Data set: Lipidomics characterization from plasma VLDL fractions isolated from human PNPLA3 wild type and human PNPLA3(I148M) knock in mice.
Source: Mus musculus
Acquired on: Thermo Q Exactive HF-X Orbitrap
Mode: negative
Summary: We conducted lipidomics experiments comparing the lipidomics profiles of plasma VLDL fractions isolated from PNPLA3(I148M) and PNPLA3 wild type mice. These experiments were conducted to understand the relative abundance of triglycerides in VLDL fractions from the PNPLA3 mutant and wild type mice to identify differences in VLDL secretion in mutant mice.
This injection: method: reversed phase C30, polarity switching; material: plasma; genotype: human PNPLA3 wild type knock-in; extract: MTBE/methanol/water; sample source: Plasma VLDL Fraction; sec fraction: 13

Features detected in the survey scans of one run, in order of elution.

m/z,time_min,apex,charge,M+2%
250.160,19.82,8.8e4,-,-
457.167,19.82,7.9e4,-,-
315.103,19.82,7.2e4,-,-
496.482,19.82,7.0e4,-,-
458.895,19.82,5.8e4,-,-
249.023,19.84,1.1e5,-,-
568.893,19.84,9.0e4,-,-
262.990,19.84,7.9e4,-,-
421.942,19.84,6.0e4,-,-
315.143,19.84,5.7e4,-,-
264.095,19.85,6.1e4,-,-
249.214,19.87,8.6e4,-,-
208.049,19.88,8.4e4,-,-
385.135,19.88,6.1e4,-,-
702.589,19.90,7.7e4,-,-
208.073,19.90,5.7e4,-,-
273.121,19.91,8.6e4,-,-
245.989,19.91,8.0e4,-,-
385.939,19.93,1.0e5,-,-
455.411,19.94,8.1e4,-,-
500.906,19.94,6.8e4,-,-
276.104,19.94,6.1e4,-,-
596.572,19.97,9.4e4,-,-
239.903,19.97,6.8e4,-,-
510.882,19.97,6.8e4,-,-
610.842,19.99,7.7e4,-,-
524.514,20.00,8.5e4,-,-
314.109,20.00,7.2e4,-,-
304.127,20.00,6.6e4,-,-
362.941,20.01,1.1e5,-,-
514.894,20.01,1.0e5,-,-
260.916,20.01,1.0e5,-,-
399.960,20.01,9.4e4,-,-
293.103,20.01,6.7e4,-,-
315.103,20.01,6.6e4,-,-
224.976,20.03,1.6e5,-,-
257.126,20.03,1.0e5,-,-
285.968,20.03,8.2e4,-,-
397.369,20.04,6.1e4,-,-
427.156,20.06,7.9e4,-,-
286.116,20.06,6.1e4,-,-
1011.871,20.06,5.2e4,-,-
315.082,20.07,9.3e4,-,-
285.909,20.09,7.6e4,-,-
1029.874,20.09,5.8e4,-,-
736.585,20.10,1.2e5,-,-
250.160,20.10,8.6e4,-,-
793.630,20.12,9.3e4,-,-
247.794,20.12,8.9e4,-,-
344.091,20.12,5.6e4,-,-
557.503,20.12,5.0e4,-,-
621.620,20.13,9.9e4,-,-
552.943,20.13,9.7e4,-,-
756.945,20.13,9.5e4,-,-
758.942,20.13,8.9e4,-,-
840.947,20.13,8.9e4,-,-
331.113,20.13,6.9e4,-,-
457.167,20.15,8.3e4,-,-
384.084,20.15,7.9e4,-,-
225.897,20.15,7.8e4,-,-
301.525,20.15,6.3e4,-,-
602.853,20.15,5.7e4,-,-
656.886,20.16,8.1e4,-,-
229.937,20.16,6.6e4,-,-
492.856,20.16,6.4e4,-,-
556.871,20.16,6.3e4,-,-
539.505,20.17,1.1e5,-,-
654.825,20.19,8.9e4,-,-
230.041,20.19,8.7e4,-,-
236.106,20.19,5.9e4,-,-
552.545,20.20,9.2e4,-,-
536.929,20.20,8.8e4,-,-
525.471,20.20,7.9e4,-,-
304.127,20.20,6.8e4,-,-
235.919,20.20,6.3e4,-,-
485.162,20.22,7.9e4,-,-
399.960,20.22,7.1e4,-,-
208.073,20.22,6.9e4,-,-
293.103,20.22,5.9e4,-,-
249.119,20.23,8.2e4,-,-
365.135,20.23,7.4e4,-,-
249.023,20.25,1.2e5,-,-
442.895,20.28,8.4e4,-,-
262.124,20.28,8.3e4,-,-
276.104,20.28,6.6e4,-,-
266.910,20.31,8.5e4,-,-
208.049,20.31,5.5e4,-,-
608.846,20.32,9.9e4,-,-
346.998,20.32,7.4e4,-,-
262.990,20.32,7.2e4,-,-
580.577,20.32,6.2e4,-,-
542.485,20.35,8.4e4,-,-
668.628,20.35,7.4e4,-,-
635.637,20.35,6.8e4,-,-
568.893,20.36,8.7e4,-,-
203.021,20.36,7.7e4,-,-
212.911,20.36,7.3e4,-,-
249.214,20.38,1.1e5,-,-
238.932,20.38,9.2e4,-,-
719.587,20.38,7.5e4,-,-
514.894,20.39,8.3e4,-,-
581.554,20.39,7.5e4,-,-
456.898,20.41,1.0e5,-,-
737.582,20.41,8.4e4,-,-
427.156,20.41,8.3e4,-,-
224.977,20.42,1.5e5,-,-
362.941,20.42,1.0e5,-,-
731.623,20.42,8.3e4,-,-
840.945,20.42,7.0e4,-,-
743.594,20.42,6.0e4,-,-
304.127,20.44,1.0e5,-,-
442.894,20.44,7.4e4,-,-
355.125,20.44,5.8e4,-,-
397.369,20.45,7.9e4,-,-
508.894,20.45,6.6e4,-,-
374.907,20.47,1.0e5,-,-
384.084,20.47,8.6e4,-,-
400.909,20.47,6.2e4,-,-
696.659,20.48,9.8e4,-,-
751.718,20.48,7.7e4,-,-
269.140,20.48,5.9e4,-,-
995.878,20.50,1.4e5,-,-
514.921,20.50,1.1e5,-,-
736.585,20.50,8.4e4,-,-
854.960,20.50,8.2e4,-,-
635.636,20.50,7.3e4,-,-
497.440,20.50,6.0e4,-,-
486.952,20.51,9.6e4,-,-
375.164,20.51,8.9e4,-,-
529.472,20.51,7.1e4,-,-
329.071,20.51,5.6e4,-,-
500.907,20.52,1.0e5,-,-
315.082,20.52,1.0e5,-,-
342.053,20.52,9.8e4,-,-
604.851,20.52,8.3e4,-,-
595.568,20.54,1.4e5,-,-
204.970,20.54,6.4e4,-,-
525.471,20.55,8.6e4,-,-
466.945,20.55,7.9e4,-,-
258.122,20.55,7.0e4,-,-
253.089,20.55,6.8e4,-,-
358.086,20.57,1.1e5,-,-
457.167,20.57,8.5e4,-,-
296.982,20.57,6.8e4,-,-
584.906,20.58,1.1e5,-,-
538.926,20.58,9.4e4,-,-
229.937,20.58,7.1e4,-,-
235.919,20.58,7.1e4,-,-
756.946,20.60,1.0e5,-,-
623.599,20.61,1.4e5,1,-
249.023,20.61,1.3e5,-,-
679.661,20.61,8.5e4,-,-
763.605,20.61,7.2e4,-,-
565.557,20.63,1.9e5,-,-
331.113,20.63,7.8e4,-,-
209.926,20.63,6.3e4,-,-
365.135,20.63,6.2e4,-,-
317.966,20.64,1.3e5,-,-
249.214,20.64,1.3e5,-,-
348.870,20.64,1.2e5,-,-
514.894,20.64,9.2e4,-,-
622.862,20.64,8.9e4,-,-
367.907,20.66,9.7e4,-,-
556.872,20.66,8.4e4,-,-
247.094,20.66,7.0e4,-,-
486.423,20.67,6.8e4,-,-
534.931,20.67,6.0e4,-,-
248.827,20.69,9.5e4,-,-
229.108,20.69,8.9e4,-,-
250.981,20.70,1.2e5,-,-
426.951,20.70,9.0e4,-,-
594.592,20.70,7.0e4,-,-
225.897,20.72,1.0e5,-,-
635.636,20.72,1.0e5,-,-
243.060,20.72,9.5e4,-,-
566.560,20.72,9.1e4,-,-
586.903,20.72,8.0e4,-,-
346.997,20.72,7.3e4,-,-
224.976,20.73,1.7e5,-,-
552.545,20.73,1.1e5,-,-
266.910,20.73,9.2e4,-,-
249.119,20.73,8.3e4,-,-
570.517,20.73,8.0e4,-,-
743.596,20.74,9.3e4,-,-
286.116,20.74,7.5e4,-,-
239.129,20.74,6.8e4,-,-
286.027,20.76,1.0e5,-,-
245.989,20.76,8.7e4,-,-
594.964,20.76,8.7e4,-,-
798.606,20.76,7.9e4,-,-
227.028,20.77,1.1e5,-,-
793.630,20.77,9.0e4,-,-
400.109,20.79,8.4e4,-,-
269.140,20.79,8.4e4,-,-
237.088,20.79,7.6e4,-,-
542.855,20.80,9.6e4,-,-
262.075,20.80,9.1e4,-,-
588.835,20.80,9.1e4,-,-
736.586,20.80,8.9e4,-,-
522.911,20.80,7.9e4,-,-
